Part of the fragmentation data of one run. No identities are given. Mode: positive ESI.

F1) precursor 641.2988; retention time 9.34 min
mz,intensity
639.2790,100
639.4072,30
534.2255,19
235.1311,18
535.2868,15
333.2642,15
162.9961,14
201.0871,14
373.1569,14
512.3003,14
439.8948,14
514.2552,14
521.1899,14
99.0803,14
297.1782,14
508.3260,14
535.0290,14
543.2775,14
430.8920,13
171.1188,13
371.1604,13
593.1919,13
520.2498,12
451.2116,12
461.1922,12
610.2093,12
639.6499,12
200.9539,12

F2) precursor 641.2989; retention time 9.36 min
mz,intensity
639.2816,100
639.3765,14
226.9495,10
507.1371,10
314.1242,9
536.1937,9
322.2749,9
359.7581,9
424.0734,8
589.9288,8
534.2162,8
268.0567,8
286.1021,8
299.0850,8
493.8341,8
542.3079,8
603.3064,8
256.1364,8
433.7923,8
616.9525,8
625.9421,8
456.2091,7
460.8969,7
158.9660,7
456.8001,7
553.9281,7
574.4048,7
447.0946,7

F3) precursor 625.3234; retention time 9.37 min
mz,intensity
623.3990,100
362.9322,97
447.9325,87
574.3237,81
245.0881,80
622.4716,80
311.2841,76
485.1995,74
609.2848,73
622.2680,71
545.2568,69
622.3124,67
259.1295,64
361.2053,63
419.9198,63
356.9026,61
288.9184,60
414.0110,60
477.1886,60
578.2748,60
340.3561,59
424.9060,59
574.2621,59
623.2933,59
226.9501,57
346.8827,57
605.2828,57
397.1861,56

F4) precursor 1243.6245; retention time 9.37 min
mz,intensity
641.2818,100
642.2859,51
643.2861,23
644.2844,4
639.2767,4
662.4947,3
625.3127,3
250.1016,3
427.9552,3
647.2499,3
352.1399,3
372.1845,3
430.9246,3
421.1114,3
646.2833,3
498.8931,3
1009.1895,3
450.1929,3
212.8060,2
761.9447,2
226.9537,2
612.1619,2
641.4373,2
396.6548,2
419.8627,2
537.2403,2
545.2409,2
468.2104,2

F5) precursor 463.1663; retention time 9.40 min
mz,intensity
242.2806,100
243.0736,77
135.0512,53
460.7772,48
368.7752,44
245.0724,40
385.2396,39
399.0444,39
150.0879,39
398.8973,39
179.1030,38
195.0227,38
212.1417,38
220.9149,38
150.1234,36
460.4910,35
461.2713,35
184.9725,32
345.2684,32
430.9204,32
334.2090,31
443.3740,31
461.3637,27
460.2912,25

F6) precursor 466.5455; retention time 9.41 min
mz,intensity
464.1540,100
463.1538,62
243.0743,32
245.0711,30
334.2140,26
426.3008,25
209.8495,20
443.1440,20
166.9864,20
192.9330,19
105.0715,18
291.1638,18
465.0338,18
188.0493,18
378.4190,18
150.1248,17
242.2790,17
264.9121,17
284.9220,17
368.3973,17
351.3489,17
151.0918,16
333.9875,16
354.1373,16
445.0228,16
464.0964,16
335.4111,16
408.0198,15

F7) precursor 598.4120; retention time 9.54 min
mz,intensity
226.9507,100
596.4176,88
595.3769,69
481.2545,63
595.9126,58
588.4264,50
395.1903,50
430.9246,47
294.9367,39
596.3127,38
588.3878,36
367.1832,35
532.7521,35
497.3118,35
388.1865,34
233.1302,33
274.0625,33
561.2732,32
500.2439,31
355.1413,31
339.1094,30
352.9021,29
595.4473,29
158.9642,28
283.1441,28
314.8441,28
485.2432,28
527.2723,28

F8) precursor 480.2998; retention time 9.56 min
mz,intensity
337.4141,100
227.0890,98
399.2663,98
436.3278,96
366.9119,92
371.1583,92
448.2896,92
169.1609,90
201.0605,90
192.1121,88
362.9921,88
384.3262,88
172.1116,84
315.1614,82
356.2442,82
423.3286,82
461.1011,82
121.1011,78
195.0919,78
381.3038,78
382.2098,78
440.2985,78
441.3355,78
239.0867,76
477.3272,76
351.1353,75
478.4406,75
227.9566,73

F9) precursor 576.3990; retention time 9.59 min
mz,intensity
565.8860,100
574.4017,91
458.2290,87
573.4100,84
573.8995,82
574.3041,81
371.1042,78
445.1638,74
436.7805,69
507.1245,68
507.3193,66
213.1626,64
261.0994,64
276.1512,64
239.0864,62
360.1233,62
372.1790,61
298.1693,60
335.1328,60
210.1140,59
482.8161,59
135.8221,58
158.9655,58
220.0839,58
288.9156,58
372.1036,58
373.1061,58
527.2252,58

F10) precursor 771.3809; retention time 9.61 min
mz,intensity
551.2116,100
640.2744,36
552.2165,27
498.8912,20
641.2750,18
430.9142,16
243.1341,12
553.2184,11
362.9232,11
642.2842,9
566.8926,9
226.9536,8
158.9642,7
429.2023,7
657.2858,7
769.4188,7
656.2585,6
634.8930,6
244.1406,6
105.0726,5
507.2287,5
637.2917,5
640.3363,5
567.1926,5
702.8692,5
550.1810,5
244.0853,4
430.2183,4

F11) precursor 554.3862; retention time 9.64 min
mz,intensity
177.1108,100
543.3758,63
551.9012,63
389.1514,58
232.1283,57
286.0681,56
512.3983,55
551.6270,54
216.9200,53
459.3937,53
205.1932,50
475.1687,47
552.5963,47
327.2742,46
347.0943,46
173.1524,45
415.7333,45
144.0902,44
486.8574,44
113.0975,43
417.2442,43
551.0927,43
350.1406,42
317.1185,41
441.2557,41
552.3975,41
520.3032,40
522.2707,40

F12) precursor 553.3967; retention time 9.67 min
mz,intensity
550.6228,100
551.6260,63
551.8896,36
166.0870,27
551.3730,27
330.2364,25
531.2042,24
551.2603,24
336.2599,23
336.1504,22
324.1347,21
372.9174,21
273.1896,20
417.3088,20
543.0624,20
389.1353,19
437.2011,19
368.3198,19
515.1269,19
417.2316,18
550.2001,18
550.7557,18
358.2679,18
534.2542,18
518.8374,18
543.8743,18
509.2671,17
511.2946,17

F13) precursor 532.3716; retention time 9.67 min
mz,intensity
226.9528,100
232.1341,57
430.9046,57
433.2237,52
295.1121,51
105.0712,50
318.1752,50
215.8034,48
522.0427,47
262.9198,46
446.3029,45
246.9636,42
530.1954,42
530.3640,41
276.8298,40
345.2345,37
525.2853,37
276.1581,36
351.2919,36
473.3133,36
362.9276,35
394.2991,35
521.8494,33
530.3235,27
529.3555,25

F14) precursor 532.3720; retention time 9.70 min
mz,intensity
529.3679,100
151.0352,87
529.2201,74
361.1391,70
433.1824,70
288.9295,69
521.8474,69
160.0188,66
410.1360,64
158.9657,63
413.2614,63
332.1633,60
319.2234,59
322.2744,59
299.1017,57
324.1563,57
467.1766,57
393.1743,54
463.3047,54
243.9362,53
413.3059,53
450.2133,53
530.3395,53
178.1133,51
243.0635,51
400.8905,51
226.9527,50
453.7885,50

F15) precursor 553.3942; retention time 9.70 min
mz,intensity
550.6266,100
551.6324,48
497.2816,42
312.3414,33
543.3734,31
115.1103,30
156.0708,30
551.0455,30
385.8642,29
400.7033,29
495.3867,28
261.0644,27
551.8821,27
456.7270,26
268.2811,25
430.9238,25
452.2721,25
367.9037,24
532.5032,24
315.1544,24
534.5258,24
475.1684,23
213.1309,23
243.1442,23
253.0874,23
525.2855,23
536.4094,22
551.3789,22

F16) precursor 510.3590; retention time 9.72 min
mz,intensity
508.5837,100
105.0687,16
443.2699,15
342.1821,15
508.3534,14
306.8907,13
254.1425,12
371.1568,11
291.1029,11
214.1585,11
103.0544,10
412.4217,10
507.8706,10
505.0918,10
210.1149,10
493.5252,10
187.1385,9
284.2977,9
422.2604,9
426.3105,9
231.2141,9
288.9304,9
293.1233,9
365.3214,9
374.8759,9
106.0715,8
272.1849,8
271.0173,8

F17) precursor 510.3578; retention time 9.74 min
mz,intensity
508.5801,100
410.1900,22
332.1394,12
507.3538,11
373.2228,10
315.2477,10
456.2018,10
327.0918,9
463.3190,9
500.3624,9
323.2109,8
373.7074,8
431.7234,8
464.3232,8
105.0765,8
173.1321,8
242.9405,8
355.0298,8
410.3353,8
458.2018,8
474.3119,8
499.8481,8
226.9521,8
276.1461,8
278.9977,8
105.0371,8
197.8628,8
210.1180,8

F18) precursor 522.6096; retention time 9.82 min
mz,intensity
519.2865,100
484.2172,79
520.5894,76
295.2453,71
229.1270,69
320.8733,63
193.1924,62
232.0523,60
270.3153,57
463.0006,55
164.9221,54
289.1731,52
482.2485,52
105.0733,51
253.0747,51
255.8684,49
352.2252,49
469.3213,49
409.8620,48
355.3771,46
503.3295,46
259.1899,44
488.3207,44
252.8784,43
271.3101,43

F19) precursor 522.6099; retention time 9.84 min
mz,intensity
520.5901,100
317.0159,69
489.3550,60
521.0952,55
271.2822,54
312.1589,52
90.9802,48
270.3073,48
381.2732,48
507.2892,47
385.1969,46
488.8246,46
519.3575,46
184.8847,45
282.3141,45
405.8313,45
412.8979,44
453.3619,44
519.8269,44
179.1082,43
519.2955,43
226.9498,42
432.7937,42
454.1198,42
488.3397,42
488.3104,41
259.1998,40
310.1789,40

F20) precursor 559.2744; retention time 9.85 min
mz,intensity
355.1080,100
444.1856,49
356.1143,32
357.1112,17
445.1866,17
424.8989,13
198.8853,11
440.9341,10
551.8875,10
339.1056,9
429.3022,9
140.0694,9
154.1205,9
407.2076,9
446.1823,9
355.1787,9
557.3755,9
296.9856,8
298.3694,8
358.1291,8
378.9994,8
488.3650,8
316.6829,8
483.1585,8
226.9604,7
513.3586,7
343.1268,7
454.2174,7

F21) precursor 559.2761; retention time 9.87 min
mz,intensity
355.1098,100
444.1845,25
356.1132,23
357.1122,9
445.1877,8
446.1868,4
358.1104,3
442.1670,2
430.9148,2
226.9511,2
441.3306,1
444.2493,1
353.0941,1
288.9256,1
352.8964,1
553.8810,1

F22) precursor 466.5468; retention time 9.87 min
mz,intensity
215.2659,100
214.8981,92
297.2151,83
243.2838,78
226.9661,77
459.2014,73
304.1583,72
232.1918,70
411.7012,67
309.0474,63
464.3582,63
270.8592,62
397.2170,62
460.1870,60
65.9451,58

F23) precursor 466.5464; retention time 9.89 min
mz,intensity
106.0957,100
368.0524,98
346.4113,95
217.1034,91
195.1001,88
242.8927,86
358.1773,83
396.0278,81
455.3072,81
463.3295,81
365.3085,79
367.1900,79
214.2508,78
423.3281,78
425.2617,78
254.2790,76
432.2548,76
451.5187,76
460.8103,76
401.2968,74
304.2533,72
324.3747,72
351.2918,72
406.0029,72
227.9534,71
277.2173,71
423.1344,71
460.1654,69

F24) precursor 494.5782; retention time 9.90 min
mz,intensity
226.9522,100
362.9274,82
242.2865,59
270.3131,51
372.1183,41
257.1081,39
455.0992,36
491.3284,34
280.7641,33
158.9631,32
476.8571,32
99.9276,30
220.9416,30
264.8918,29
356.9092,29
471.8076,29
314.0035,28
303.1905,27
486.5450,26
243.2744,25
377.0872,25
288.9196,24
430.9017,24
492.5501,19

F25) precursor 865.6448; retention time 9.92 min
mz,intensity
226.9513,100
430.9117,66
728.7913,57
362.9263,45
693.4385,45
862.5263,42
862.4106,41
389.8349,38
414.2861,38
657.0602,38
137.1314,37
377.1883,36
191.0108,36
357.1392,36
862.6174,36
463.8622,35
498.4083,35
387.1910,32
509.1600,32
338.8381,31
320.8644,30
359.0976,30
418.8068,30
459.8376,30
613.1319,30
444.3548,29
467.3749,29
475.3424,29

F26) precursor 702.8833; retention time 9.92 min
mz,intensity
430.9119,100
551.1975,41
640.2679,40
362.9371,39
226.9515,25
566.8937,24
498.9054,22
431.9325,20
158.9670,19
552.1937,17
641.2724,14
701.3003,14
563.3351,11
642.2739,11
699.3183,10
502.1073,10
195.8991,10
371.1650,9
435.2481,9
487.3671,9
295.8857,9
377.2695,9
465.1232,9
595.3934,9
698.9916,9
99.0762,8
361.3068,8
431.8983,8

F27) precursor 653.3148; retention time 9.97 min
mz,intensity
579.2634,100
503.2433,41
580.2637,35
535.2722,33
480.2507,27
422.2278,21
465.2256,20
537.2781,20
488.2165,19
581.2620,18
567.1895,18
578.2948,16
650.4183,15
582.2547,14
445.1521,13
550.2161,13
136.1128,13
140.1522,13
446.8795,13
533.2584,13
279.1536,13
623.2573,13
148.8813,12
400.8122,12
651.7111,12
508.2276,12
546.6089,12
270.7913,12

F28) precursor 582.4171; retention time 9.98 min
mz,intensity
226.9536,100
61.8854,71
379.2444,70
491.9261,70
546.8229,67
447.8784,65
579.9423,61
416.7780,59
534.8221,59
309.8852,54
566.5483,53
379.1914,52
538.8661,52
202.0755,51
470.2200,51
519.3880,51
517.4002,49
234.1588,48
371.1683,48
378.8995,48
580.3441,48
214.9835,47
242.9216,47
397.2224,46
184.8943,44
576.7309,44
512.8284,41
580.6464,38

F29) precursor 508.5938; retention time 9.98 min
mz,intensity
441.3321,100
306.8959,96
467.1739,76
443.1610,69
195.1065,68
107.0865,65
441.1440,65
465.3240,65
505.3468,65
226.9498,63
372.1654,62
464.7252,62
493.3131,62
394.2215,59
337.1778,56
502.9605,56
179.1272,54
219.9078,54
240.1288,53
197.0991,51
268.2918,51
413.2750,51
371.1663,50
439.1478,40

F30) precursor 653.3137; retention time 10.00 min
mz,intensity
579.2590,100
580.2633,51
226.9518,51
503.2489,45
535.2696,44
550.2125,43
504.2545,38
480.2522,37
594.2867,31
595.2826,30
447.1375,28
465.2220,27
445.1445,26
536.2072,26
650.3793,24
362.9268,24
551.2144,24
536.2737,22
448.1356,22
223.0693,21
537.2244,19
567.1401,19
534.2288,18
651.3049,18
481.2621,18
621.2707,17
430.9171,16
319.1566,16

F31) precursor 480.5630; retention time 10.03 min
mz,intensity
413.2667,100
414.2722,23
415.2812,9
455.3590,8
172.0100,7
416.8726,7
413.1866,7
228.2725,7
235.0118,7
280.8747,6
133.1017,6
442.3017,6
226.1666,6
477.3492,6
346.7824,6
402.8299,6
143.1005,5
370.0450,5
256.3035,5
309.1878,5
371.1445,5
344.1302,5
403.3094,5
478.3610,5
226.9438,5
441.3190,5

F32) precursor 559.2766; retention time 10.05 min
mz,intensity
355.1101,100
356.1139,29
444.1850,21
357.1108,11
445.1886,8
446.1891,3
358.1143,3
355.2200,1

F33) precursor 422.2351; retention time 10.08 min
mz,intensity
318.1629,100
303.1391,43
225.0898,21
319.1636,18
226.0926,14
304.1422,14
239.1059,12
213.0924,9
240.1134,8
162.0693,7
343.1761,7
288.9204,7
105.0717,7
241.1099,6
57.0608,5
103.0817,4
320.1678,4
305.1493,4
211.0730,4
226.9478,4
212.0748,4
420.4089,3
422.2303,3
216.9296,3
134.0861,3
59.0105,3
103.0551,3
129.0641,3

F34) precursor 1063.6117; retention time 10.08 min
mz,intensity
339.1352,100
543.2872,51
544.2912,27
428.2095,26
340.1393,25
545.2997,20
429.2146,8
333.1483,4
546.3066,3
341.1418,3
226.9549,2
414.2657,2
334.1906,2
411.1849,2
274.2666,2
317.3064,2
334.1537,2
248.7184,2
319.1277,1
541.2917,1
757.4460,1
869.1553,1
1058.5542,1
182.2030,1
324.1065,1
853.2986,1
859.3204,1
922.7868,1

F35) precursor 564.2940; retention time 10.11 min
mz,intensity
444.1837,100
355.1096,88
446.1868,66
445.1885,58
356.1121,56
357.1100,47
358.1100,45
318.1600,41
447.1886,20
303.1371,18
362.9264,15
391.1961,15
448.1896,13
430.9143,13
561.2661,12
562.2756,11
226.9545,11
162.0646,10
105.0730,9
362.2102,9
446.4084,9
422.2313,7
449.1956,7
319.1548,7
451.2882,7
189.0573,7
227.9567,6
561.3835,6

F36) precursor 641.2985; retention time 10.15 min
mz,intensity
122.0960,100
173.1549,78
639.4030,69
261.0676,62
639.2590,60
158.9592,58
429.5120,58
371.1594,57
442.8789,56
420.8452,55
372.1684,53
238.9359,52
543.2852,52
620.3768,52
169.0859,51
505.1617,51
586.2405,51
461.3618,49
606.8839,49
267.9585,48
414.7799,48
287.3046,45
428.2106,45
533.0590,45
430.9071,39
339.1378,35
507.1538,35

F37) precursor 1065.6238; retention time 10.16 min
mz,intensity
339.1360,100
428.2101,77
543.2886,62
544.2886,32
340.1380,25
545.3037,23
429.2149,18
158.9557,9
226.9421,8
546.3134,8
625.3084,8
547.3252,7
333.1434,7
340.0697,7
341.1431,6
305.1518,6
559.1525,6
971.4554,5
190.8813,5
430.2176,5
459.2952,5
293.1564,5
427.7321,5
441.2344,5
541.8481,5
910.3020,5
447.3337,5
556.2950,5

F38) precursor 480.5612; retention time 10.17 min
mz,intensity
413.2684,100
414.2625,54
137.0567,46
226.9502,35
256.3022,30
386.4471,25
454.2934,25
387.8255,25
189.0135,23
445.2780,23
236.1449,23
441.3019,23
478.5108,23
433.7545,22
208.1113,22
220.9613,22
478.4222,22
174.9430,21
234.0911,20
257.2393,20
269.7665,20
158.9683,20
225.1500,20
389.1749,20
439.1094,20
357.3196,19
206.7956,18
249.0668,18

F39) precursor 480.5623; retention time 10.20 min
mz,intensity
413.2642,100
343.1229,33
167.0735,31
370.1749,28
318.3387,28
458.2511,27
304.2661,26
435.3724,26
352.8979,25
439.6976,25
243.9363,24
350.0772,24
104.9795,23
341.0101,23
412.1215,23
414.2673,23
137.0521,23
345.0351,23
413.1969,23
437.3388,23
436.9893,22
440.9421,22
226.9482,21
334.2778,21
439.1469,21
461.4006,21
478.3465,21
216.9261,21

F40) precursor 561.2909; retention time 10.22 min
mz,intensity
355.1110,100
444.1859,45
356.1141,35
445.1878,18
357.1091,10
446.1878,6
559.2593,2
358.1129,2

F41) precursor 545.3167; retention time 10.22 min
mz,intensity
339.1364,100
340.1396,29
428.2097,19
429.2153,10
413.1857,5
430.2153,4
338.1584,2
543.3752,2
333.1411,2
543.2740,2
444.2031,2
341.1433,2
177.1662,2
218.9253,2
171.0843,2
333.2085,2
140.1399,1
306.8923,1
338.7899,1
342.1536,1
188.9860,1
270.9737,1
230.8683,1
337.2202,1
432.9047,1
260.8585,1
106.1285,1
163.0692,1

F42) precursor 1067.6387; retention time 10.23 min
mz,intensity
339.1349,100
545.3023,45
546.3012,25
428.2159,21
340.1405,19
543.2854,11
544.2872,7
429.2099,5
547.3047,5
609.8140,5
430.2289,4
341.1349,4
592.8137,4
236.8944,3
225.0780,3
651.3936,3
410.8615,3
932.8422,3
278.0563,2
418.2605,2
298.2348,2
542.8489,2
543.3359,2
355.1330,2
549.3459,2
199.9754,2
329.7663,2
522.6021,2

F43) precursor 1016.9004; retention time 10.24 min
mz,intensity
494.5619,100
495.5646,24
625.3005,11
226.9549,10
494.4980,9
545.3029,9
496.5655,9
347.1562,8
339.1505,8
480.5495,8
488.3157,8
522.5930,8
270.9868,7
458.1995,7
395.1135,7
421.8990,7
709.8211,7
413.2652,6
497.3279,6
524.8018,6
495.2889,6
543.2896,6
336.9245,6
396.2021,6
158.9593,6
348.1432,6
932.7754,6
556.2712,6

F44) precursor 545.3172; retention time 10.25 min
mz,intensity
339.1344,100
340.1384,37
428.2099,25
429.2118,11
341.1394,8
413.1833,4
319.1661,3
430.2228,2
333.1384,2
543.2769,2
332.7789,2
316.8088,2
414.1940,1
474.7891,1
263.0963,1
427.1791,1
339.8593,1
510.8339,1
281.7946,1
385.2452,1
444.1941,1
177.9134,1
319.9159,1
330.8358,1
167.0573,1
194.1194,1
318.1676,1
339.2917,1

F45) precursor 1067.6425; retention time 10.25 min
mz,intensity
339.1344,100
545.2991,61
428.2096,42
546.2994,33
340.1382,28
547.3042,12
429.2166,11
543.2816,11
544.2913,9
341.1391,7
226.9503,5
290.0898,4
250.7741,4
213.0632,4
898.8123,4
544.3737,3
167.0728,3
205.1182,3
337.1643,3
478.1732,3
1001.4474,3
494.5745,3
1018.2828,3
466.2418,3
545.0659,3
1044.5642,3
158.9550,3
199.2437,3

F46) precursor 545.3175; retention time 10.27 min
mz,intensity
339.1349,100
428.2098,25
340.1376,25
429.2094,8
430.2144,2
341.1432,2
413.1834,2
414.1876,1
543.3856,1

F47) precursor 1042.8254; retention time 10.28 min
mz,intensity
522.5931,100
523.5944,26
226.9532,16
430.9094,10
520.5770,8
567.9089,8
532.8361,8
436.1055,7
770.8356,7
294.9399,7
298.9110,7
374.1659,6
496.1821,6
677.9934,6
702.8630,6
217.7863,6
906.8328,6
222.1250,6
362.9151,6
1015.7308,6
546.2916,6
639.2626,6
228.9555,5
310.9311,5
359.2162,5
465.2064,5
105.9908,5
727.5093,5

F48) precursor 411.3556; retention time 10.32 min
mz,intensity
105.0669,100
58.0541,81
177.9826,76
274.2227,75
226.9654,73
239.2307,71
155.0874,70
205.0500,70
255.2409,68
373.3085,64
184.8877,63
371.1613,63
254.9803,61
205.1554,59
277.9129,59
345.9032,59
373.0778,59
409.2244,59

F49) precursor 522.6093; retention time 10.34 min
mz,intensity
105.0706,100
388.8501,72
520.5807,55
362.9226,54
320.8651,52
271.3195,52
232.1580,47
506.5842,45
184.8970,43
389.8456,39
437.2546,39
158.9654,38
387.0881,38
482.2781,38
133.0898,36
456.8356,35
333.2445,35
321.3384,33
520.8150,33
385.8870,33
450.3222,32
484.1287,32
185.8987,31
270.3161,31
451.3575,31
483.3495,31
484.9742,31
519.4125,31

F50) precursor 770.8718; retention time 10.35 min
mz,intensity
226.9513,100
362.9218,35
634.8707,27
551.1992,19
158.9660,17
462.1229,15
567.2031,14
668.2727,14
568.2094,13
364.9278,12
448.1372,12
656.2599,12
498.8997,10
670.2806,10
431.9068,9
635.4460,9
430.9089,9
569.2219,9
371.1549,9
373.2243,9
249.1482,9
401.1488,9
363.9286,8
330.0948,8
406.9253,8
528.2581,8
702.8495,8
717.3374,8

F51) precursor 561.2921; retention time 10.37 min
mz,intensity
444.1856,100
355.1095,75
445.1889,31
356.1125,17
446.1864,7
357.1093,6
447.1842,2
559.3769,2
559.2538,1

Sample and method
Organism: Cyanobacteria
Mass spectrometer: maXis
Preparation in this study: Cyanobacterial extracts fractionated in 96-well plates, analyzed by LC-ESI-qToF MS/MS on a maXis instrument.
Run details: method: LC-ESI-qToF MS/MS, maXis
Project: Cyanobacteria
